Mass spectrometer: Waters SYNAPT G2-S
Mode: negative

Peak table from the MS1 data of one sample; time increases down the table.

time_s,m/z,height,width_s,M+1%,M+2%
419,329.195,3.2e2,22,-,-
422,353.233,9.6e2,37,-,-
422,348.185,8.8e2,54,-,-
422,353.198,7.9e2,32,-,-
422,341.196,7.8e2,25,-,-
422,443.263,5.8e2,45,-,-
422,501.305,5.0e2,32,-,-
422,355.211,4.0e2,32,-,-
427,491.321,7.3e2,15,-,-
427,487.196,6.8e2,15,-,-
427,263.127,5.9e2,25,-,-
427,313.202,5.5e2,32,-,-
427,353.229,5.2e2,37,-,-
427,455.265,5.0e2,45,-,-
427,410.198,5.0e2,37,-,-
431,433.243,6.3e2,48,-,-
431,503.320,4.7e2,35,-,-
431,267.158,4.6e2,25,-,-
431,419.263,3.6e2,32,-,-
431,425.176,3.5e2,37,-,-
431,529.299,2.9e2,15,-,-
434,297.169,8.5e2,20,-,-
434,366.170,7.6e2,20,-,-
434,457.242,6.6e2,53,-,-
434,441.249,5.7e2,57,-,-
434,467.226,5.4e2,44,-,-
434,447.255,4.5e2,24,-,-
434,239.083,4.5e2,35,-,-
434,455.262,4.5e2,25,-,-
434,457.280,4.2e2,37,-,-
439,505.336,4.6e2,17,-,-
439,609.361,4.3e2,25,-,-
439,386.201,3.2e2,21,-,-
439,527.284,2.3e2,28,-,-
442,489.212,7.7e2,28,39,-
442,337.163,6.8e2,17,-,-
442,473.234,5.5e2,24,-,-
442,479.265,4.7e2,24,-,-
442,321.167,2.6e2,28,-,-
442,471.112,2.2e2,36,-,-
